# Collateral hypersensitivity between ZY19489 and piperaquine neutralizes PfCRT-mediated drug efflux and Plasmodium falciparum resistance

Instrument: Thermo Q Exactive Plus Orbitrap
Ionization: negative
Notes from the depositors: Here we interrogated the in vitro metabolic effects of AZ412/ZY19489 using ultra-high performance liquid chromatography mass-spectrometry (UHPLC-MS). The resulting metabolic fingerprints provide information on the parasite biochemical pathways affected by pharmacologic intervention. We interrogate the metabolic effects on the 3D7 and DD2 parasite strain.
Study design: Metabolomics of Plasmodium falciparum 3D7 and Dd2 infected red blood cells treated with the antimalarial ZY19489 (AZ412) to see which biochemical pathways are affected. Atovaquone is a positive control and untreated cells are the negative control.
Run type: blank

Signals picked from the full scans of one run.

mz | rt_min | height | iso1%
440.302 | 18.99 | 5.7e4 | -
505.329 | 18.99 | 5.6e4 | -
477.370 | 19.00 | 7.1e4 | -
305.173 | 19.00 | 6.7e4 | -
279.172 | 19.00 | 6.6e4 | -
301.214 | 19.01 | 5.3e5 | 16
370.224 | 19.01 | 4.6e5 | 18
318.905 | 19.01 | 3.4e5 | -
316.908 | 19.01 | 3.0e5 | -
412.271 | 19.01 | 2.0e5 | -
320.902 | 19.01 | 1.7e5 | -
376.177 | 19.01 | 1.6e5 | -
271.203 | 19.01 | 1.5e5 | -
441.334 | 19.01 | 1.5e5 | -
535.448 | 19.01 | 1.3e5 | -
372.276 | 19.01 | 1.2e5 | -
342.265 | 19.01 | 1.0e5 | -
533.433 | 19.01 | 9.8e4 | -
935.227 | 19.01 | 8.9e4 | 62
406.243 | 19.01 | 8.1e4 | -
297.183 | 19.01 | 7.2e4 | -
452.302 | 19.01 | 6.5e4 | -
299.234 | 19.02 | 4.8e5 | 16
393.349 | 19.02 | 4.1e5 | 30
308.187 | 19.02 | 3.9e5 | -
395.292 | 19.02 | 3.7e5 | 29
401.339 | 19.02 | 3.1e5 | 28
335.211 | 19.02 | 2.6e5 | -
429.297 | 19.02 | 2.5e5 | 20
309.255 | 19.02 | 8.7e4 | -
358.143 | 19.02 | 8.7e4 | -
337.208 | 19.02 | 7.7e4 | -
290.140 | 19.02 | 6.0e4 | -
323.187 | 19.02 | 6.0e4 | -
424.307 | 19.03 | 3.2e5 | 27
303.193 | 19.04 | 3.4e5 | -
328.177 | 19.04 | 2.6e5 | -
265.192 | 19.04 | 5.9e4 | -
317.201 | 19.04 | 5.6e4 | -
382.308 | 19.05 | 2.4e5 | 21
579.402 | 19.05 | 1.6e5 | 32
581.418 | 19.05 | 1.3e5 | -
483.381 | 19.05 | 1.1e5 | -
442.318 | 19.05 | 1.0e5 | -
424.355 | 19.05 | 8.3e4 | -
470.397 | 19.05 | 8.3e4 | -
309.171 | 19.05 | 7.9e4 | -
426.343 | 19.05 | 7.8e4 | -
292.203 | 19.05 | 5.9e4 | -
339.193 | 19.05 | 5.8e4 | -
484.376 | 19.05 | 5.6e4 | -
445.380 | 19.05 | 5.5e4 | -
318.185 | 19.06 | 5.3e5 | 20
509.360 | 19.06 | 3.4e5 | 30
388.246 | 19.06 | 2.5e5 | -
353.318 | 19.06 | 2.4e5 | 23
471.381 | 19.06 | 1.6e5 | -
299.150 | 19.06 | 9.1e4 | -
443.386 | 19.06 | 8.2e4 | -
567.475 | 19.06 | 7.4e4 | -
398.219 | 19.06 | 7.0e4 | -
281.249 | 19.06 | 5.6e4 | -
461.183 | 19.07 | 2.3e5 | 25
493.365 | 19.07 | 1.1e5 | -
387.324 | 19.07 | 1.1e5 | -
345.203 | 19.07 | 8.2e4 | -
453.298 | 19.07 | 5.6e4 | -
293.188 | 19.08 | 3.0e5 | 20
281.188 | 19.08 | 3.0e5 | -
565.423 | 19.08 | 2.9e5 | 31
524.371 | 19.08 | 1.6e5 | -
393.240 | 19.08 | 1.5e5 | -
347.181 | 19.08 | 1.5e5 | -
315.182 | 19.08 | 1.4e5 | -
426.323 | 19.08 | 1.4e5 | -
310.276 | 19.08 | 1.4e5 | -
277.145 | 19.08 | 1.2e5 | -
386.328 | 19.08 | 1.1e5 | -
372.259 | 19.08 | 6.7e4 | -
388.233 | 19.09 | 3.8e5 | 16
387.236 | 19.09 | 1.7e5 | -
369.981 | 19.09 | 1.6e5 | -
330.208 | 19.09 | 1.6e5 | -
269.140 | 19.09 | 1.4e5 | -
319.216 | 19.09 | 7.1e4 | -
317.209 | 19.09 | 5.9e4 | -
361.243 | 19.09 | 5.7e4 | -
384.195 | 19.10 | 1.0e5 | -
347.211 | 19.10 | 7.7e4 | -
638.954 | 19.10 | 7.2e4 | -
333.196 | 19.10 | 5.7e4 | -
327.229 | 19.11 | 4.3e5 | 18
409.344 | 19.11 | 1.7e5 | 28
340.286 | 19.11 | 1.7e5 | -
283.156 | 19.11 | 1.7e5 | -
262.145 | 19.11 | 1.5e5 | -
368.208 | 19.11 | 1.4e5 | -
497.397 | 19.11 | 1.3e5 | -
470.369 | 19.11 | 8.6e4 | -
335.170 | 19.11 | 7.7e4 | -
302.161 | 19.11 | 7.2e4 | -
352.190 | 19.11 | 6.5e4 | -
362.235 | 19.11 | 6.4e4 | -
329.178 | 19.11 | 6.3e4 | -
309.183 | 19.12 | 1.8e5 | -
376.235 | 19.12 | 1.6e5 | -
329.209 | 19.12 | 1.1e5 | -
291.185 | 19.12 | 1.1e5 | -
352.286 | 19.12 | 1.0e5 | -
361.214 | 19.12 | 8.2e4 | -
370.308 | 19.12 | 7.3e4 | -
349.287 | 19.12 | 7.2e4 | -
388.197 | 19.12 | 6.6e4 | -
289.145 | 19.12 | 6.5e4 | -
458.405 | 19.12 | 5.9e4 | -
430.224 | 19.12 | 5.6e4 | -
255.208 | 19.13 | 3.0e5 | -
304.213 | 19.13 | 6.5e4 | -
251.213 | 19.14 | 2.3e5 | -
525.392 | 19.14 | 2.7e5 | 26
304.169 | 19.14 | 1.2e5 | -
422.365 | 19.14 | 1.2e5 | -
498.392 | 19.14 | 1.0e5 | -
322.276 | 19.14 | 1.0e5 | -
369.248 | 19.14 | 9.7e4 | -
483.344 | 19.14 | 7.7e4 | -
362.230 | 19.14 | 7.4e4 | -
264.034 | 19.14 | 6.1e4 | -
297.148 | 19.14 | 5.7e4 | -
347.205 | 19.15 | 4.9e5 | 13
445.188 | 19.15 | 3.2e5 | 29
324.182 | 19.15 | 2.8e5 | -
308.260 | 19.15 | 2.3e5 | -
511.376 | 19.15 | 2.2e5 | 27
469.329 | 19.15 | 1.9e5 | -
345.240 | 19.15 | 1.5e5 | -
527.407 | 19.15 | 1.4e5 | -
267.172 | 19.15 | 1.3e5 | -
349.222 | 19.15 | 1.3e5 | -
542.418 | 19.15 | 1.2e5 | -
482.386 | 19.15 | 1.0e5 | -
337.208 | 19.15 | 9.4e4 | -
376.193 | 19.15 | 9.1e4 | -
278.153 | 19.15 | 8.9e4 | -
552.402 | 19.15 | 8.6e4 | -
375.197 | 19.15 | 7.9e4 | -
309.190 | 19.15 | 7.4e4 | -
345.196 | 19.15 | 7.4e4 | -
420.200 | 19.15 | 7.0e4 | -
537.391 | 19.15 | 6.5e4 | -
495.381 | 19.15 | 6.4e4 | -
487.376 | 19.15 | 6.3e4 | -
419.204 | 19.15 | 6.2e4 | -
339.266 | 19.15 | 6.0e4 | -
346.208 | 19.15 | 6.0e4 | -
556.397 | 19.15 | 5.9e4 | -
252.124 | 19.15 | 5.8e4 | -
444.295 | 19.15 | 5.5e4 | -
291.172 | 19.16 | 3.9e5 | -
335.211 | 19.16 | 3.1e5 | -
250.218 | 19.16 | 1.9e5 | -
539.371 | 19.16 | 1.3e5 | -
306.172 | 19.16 | 1.3e5 | -
357.313 | 19.16 | 1.2e5 | -
397.308 | 19.17 | 3.7e5 | 21
541.386 | 19.17 | 1.4e5 | -
577.434 | 19.17 | 8.4e4 | -
467.161 | 19.17 | 8.1e4 | -
608.429 | 19.17 | 6.3e4 | -
298.222 | 19.17 | 6.1e4 | -
372.220 | 19.18 | 3.0e5 | -
471.261 | 19.18 | 2.8e5 | 24
524.407 | 19.18 | 1.5e5 | -
370.235 | 19.18 | 1.3e5 | -
592.434 | 19.18 | 1.1e5 | -
537.355 | 19.18 | 1.0e5 | -
593.418 | 19.18 | 9.9e4 | -
566.418 | 19.18 | 9.6e4 | -
609.413 | 19.18 | 9.0e4 | -
381.313 | 19.18 | 8.6e4 | -
575.369 | 19.18 | 7.6e4 | -
567.402 | 19.18 | 7.6e4 | -
387.251 | 19.18 | 7.1e4 | -
595.434 | 19.18 | 6.7e4 | -
444.219 | 19.18 | 6.7e4 | -
607.397 | 19.18 | 5.9e4 | -
329.245 | 19.19 | 4.5e5 | 18
415.231 | 19.19 | 2.3e5 | -
621.413 | 19.19 | 2.2e5 | -
415.355 | 19.19 | 2.1e5 | 29
317.200 | 19.19 | 1.7e5 | -
367.224 | 19.19 | 1.5e5 | -
591.402 | 19.19 | 1.3e5 | -
346.180 | 19.19 | 1.1e5 | -
301.185 | 19.19 | 8.6e4 | -
251.129 | 19.19 | 7.3e4 | -
610.445 | 19.19 | 6.7e4 | -
332.151 | 19.19 | 6.6e4 | -
457.329 | 19.19 | 5.6e4 | -
406.191 | 19.19 | 5.6e4 | -
371.219 | 19.20 | 6.7e4 | -
283.239 | 19.21 | 9.1e4 | -
319.203 | 19.21 | 8.4e4 | -
290.153 | 19.21 | 7.3e4 | -
497.360 | 19.21 | 6.8e4 | -
319.216 | 19.22 | 3.8e5 | 15
434.311 | 19.22 | 1.6e5 | -
254.213 | 19.22 | 1.5e5 | -
302.234 | 19.22 | 1.5e5 | -
316.169 | 19.22 | 1.5e5 | -
444.973 | 19.22 | 1.1e5 | -
935.226 | 19.22 | 9.0e4 | -
433.314 | 19.22 | 7.3e4 | -
426.323 | 19.22 | 6.4e4 | -
252.197 | 19.23 | 2.8e5 | -
313.166 | 19.23 | 1.6e5 | -
327.266 | 19.23 | 1.2e5 | -
346.235 | 19.23 | 9.6e4 | -
343.188 | 19.23 | 6.8e4 | -
461.182 | 19.23 | 6.7e4 | -
423.360 | 19.24 | 2.1e5 | 30
356.281 | 19.24 | 8.0e4 | -
329.217 | 19.25 | 2.0e5 | -
418.316 | 19.25 | 2.0e5 | -
411.240 | 19.25 | 1.6e5 | -
364.250 | 19.25 | 9.4e4 | -
366.248 | 19.25 | 9.0e4 | -
321.255 | 19.25 | 7.9e4 | -
361.227 | 19.25 | 7.2e4 | -
421.235 | 19.25 | 5.7e4 | -
346.260 | 19.26 | 4.7e5 | 20
373.312 | 19.26 | 1.8e5 | -
394.294 | 19.26 | 1.6e5 | -
324.182 | 19.26 | 1.5e5 | -
526.459 | 19.26 | 9.3e4 | -
452.358 | 19.26 | 7.8e4 | -
336.255 | 19.26 | 5.7e4 | -
281.176 | 19.27 | 3.3e5 | 18
395.328 | 19.27 | 2.4e5 | 27
391.274 | 19.27 | 1.7e5 | -
336.195 | 19.27 | 8.6e4 | -
383.219 | 19.27 | 6.0e4 | -
307.167 | 19.27 | 5.5e4 | -
415.318 | 19.28 | 4.9e5 | 25
541.459 | 19.28 | 1.4e5 | -
264.137 | 19.28 | 1.2e5 | -
353.209 | 19.28 | 1.1e5 | -
296.223 | 19.28 | 8.2e4 | -
470.397 | 19.28 | 7.9e4 | -
593.491 | 19.28 | 7.6e4 | -
277.145 | 19.28 | 7.1e4 | -
301.250 | 19.28 | 6.6e4 | -
347.211 | 19.28 | 6.5e4 | -
363.238 | 19.28 | 6.5e4 | -
335.170 | 19.28 | 6.4e4 | -
341.198 | 19.28 | 6.0e4 | -
595.507 | 19.28 | 5.6e4 | -
418.293 | 19.28 | 5.6e4 | -
380.208 | 19.29 | 4.1e5 | 23
323.198 | 19.29 | 1.3e5 | -
453.334 | 19.29 | 9.9e4 | -
607.506 | 19.29 | 8.2e4 | -
337.222 | 19.29 | 7.7e4 | -
278.140 | 19.29 | 5.8e4 | -
394.224 | 19.30 | 2.7e5 | -
274.166 | 19.30 | 1.8e5 | -
267.160 | 19.30 | 9.9e4 | -
521.360 | 19.30 | 9.6e4 | -
284.151 | 19.30 | 9.0e4 | -
359.211 | 19.30 | 9.0e4 | -
412.235 | 19.30 | 6.8e4 | -
353.281 | 19.31 | 4.8e5 | 20
399.251 | 19.31 | 3.6e5 | -
385.235 | 19.31 | 1.6e5 | -
330.185 | 19.31 | 1.4e5 | -
384.313 | 19.31 | 1.2e5 | -
406.243 | 19.31 | 7.9e4 | -
420.276 | 19.31 | 7.8e4 | -
275.187 | 19.32 | 1.2e5 | -
471.344 | 19.32 | 1.1e5 | -
422.364 | 19.32 | 1.0e5 | -
578.418 | 19.32 | 9.1e4 | -
493.365 | 19.32 | 7.7e4 | -
382.297 | 19.32 | 7.7e4 | -
520.376 | 19.32 | 7.0e4 | -
302.190 | 19.32 | 6.6e4 | -
323.234 | 19.33 | 4.0e5 | 19
382.308 | 19.33 | 1.8e5 | -
525.391 | 19.33 | 1.8e5 | -
509.396 | 19.33 | 1.5e5 | -
320.200 | 19.33 | 1.4e5 | -
537.391 | 19.33 | 1.4e5 | -
320.187 | 19.33 | 1.4e5 | -
688.951 | 19.33 | 1.3e5 | -
538.386 | 19.33 | 1.0e5 | -
595.434 | 19.33 | 8.6e4 | -
291.208 | 19.33 | 8.2e4 | -
388.227 | 19.33 | 7.8e4 | -
355.252 | 19.33 | 7.2e4 | -
308.260 | 19.33 | 7.2e4 | -
279.172 | 19.33 | 7.1e4 | -
579.486 | 19.33 | 7.1e4 | -
566.418 | 19.33 | 7.1e4 | -
320.182 | 19.33 | 6.8e4 | -
649.456 | 19.33 | 6.7e4 | -
334.240 | 19.33 | 6.0e4 | -
535.376 | 19.33 | 5.7e4 | -
336.303 | 19.34 | 3.1e5 | -
304.156 | 19.34 | 1.3e5 | -
352.190 | 19.34 | 1.2e5 | -
400.254 | 19.34 | 7.0e4 | -
451.318 | 19.34 | 6.4e4 | -
482.386 | 19.34 | 6.2e4 | -
582.412 | 19.34 | 5.9e4 | -
460.029 | 19.35 | 4.6e5 | -
288.218 | 19.35 | 3.1e5 | -
316.250 | 19.35 | 3.0e5 | -
376.235 | 19.35 | 2.4e5 | -
459.033 | 19.35 | 1.2e5 | -
444.054 | 19.35 | 1.1e5 | -
446.014 | 19.35 | 1.0e5 | -
333.177 | 19.35 | 9.4e4 | -
265.145 | 19.35 | 9.3e4 | -
393.975 | 19.35 | 8.4e4 | -
582.486 | 19.35 | 7.7e4 | -
567.402 | 19.35 | 7.4e4 | -
402.250 | 19.35 | 7.2e4 | -
314.234 | 19.35 | 4.6e5 | 20
279.208 | 19.35 | 3.9e5 | 15
385.308 | 19.35 | 3.5e5 | 24
331.180 | 19.35 | 3.1e5 | -
362.217 | 19.35 | 2.3e5 | -
351.229 | 19.35 | 2.2e5 | -
391.978 | 19.35 | 2.1e5 | -
579.402 | 19.35 | 1.6e5 | -
361.221 | 19.35 | 1.0e5 | -
424.355 | 19.35 | 1.0e5 | -
390.212 | 19.35 | 9.5e4 | -
303.229 | 19.35 | 8.9e4 | -
553.386 | 19.35 | 8.8e4 | -
581.418 | 19.35 | 8.8e4 | -
593.418 | 19.35 | 8.7e4 | -
591.402 | 19.35 | 8.6e4 | -
499.412 | 19.35 | 8.6e4 | -
370.188 | 19.35 | 8.1e4 | -
539.407 | 19.35 | 8.0e4 | -
405.240 | 19.35 | 7.9e4 | -
552.402 | 19.35 | 7.8e4 | -
316.177 | 19.35 | 7.5e4 | -
264.034 | 19.35 | 7.2e4 | -
299.187 | 19.35 | 7.2e4 | -
358.199 | 19.35 | 6.6e4 | -
265.192 | 19.35 | 6.0e4 | -
372.240 | 19.36 | 3.4e5 | 23
285.219 | 19.36 | 2.2e5 | -
283.203 | 19.36 | 1.2e5 | -
577.386 | 19.36 | 8.3e4 | -
595.397 | 19.36 | 8.2e4 | -
636.497 | 19.36 | 6.8e4 | -
566.454 | 19.36 | 6.4e4 | -
352.269 | 19.36 | 6.2e4 | -
311.975 | 19.37 | 3.8e5 | -
251.177 | 19.37 | 2.8e5 | -
481.402 | 19.37 | 9.0e4 | -
266.164 | 19.37 | 8.5e4 | -
594.412 | 19.37 | 7.5e4 | -
312.210 | 19.37 | 7.2e4 | -
522.355 | 19.37 | 7.0e4 | -
280.228 | 19.37 | 6.9e4 | -
565.387 | 19.37 | 6.8e4 | -
333.196 | 19.37 | 5.6e4 | -
315.193 | 19.38 | 2.9e5 | -
592.397 | 19.38 | 1.3e5 | -
430.204 | 19.38 | 9.6e4 | -
593.382 | 19.38 | 8.9e4 | -
607.397 | 19.38 | 8.1e4 | -
401.215 | 19.39 | 2.4e5 | -
315.201 | 19.39 | 1.9e5 | -
318.229 | 19.39 | 1.6e5 | -
377.245 | 19.39 | 1.5e5 | -
606.413 | 19.39 | 1.4e5 | -
331.232 | 19.39 | 1.2e5 | -
372.220 | 19.39 | 1.0e5 | -
333.255 | 19.39 | 7.6e4 | -
358.204 | 19.39 | 7.5e4 | -
398.275 | 19.39 | 6.6e4 | -
457.402 | 19.40 | 2.6e5 | 31
381.240 | 19.40 | 2.4e5 | -
258.208 | 19.40 | 2.1e5 | -
416.227 | 19.40 | 2.0e5 | -
309.171 | 19.40 | 2.0e5 | -
334.203 | 19.40 | 1.9e5 | -
427.354 | 19.40 | 1.1e5 | -
652.601 | 19.40 | 1.0e5 | -
387.243 | 19.40 | 1.0e5 | -
415.231 | 19.40 | 8.4e4 | -
358.260 | 19.40 | 7.7e4 | -
283.155 | 19.40 | 7.6e4 | -
620.429 | 19.40 | 6.3e4 | -
314.217 | 19.40 | 5.8e4 | -
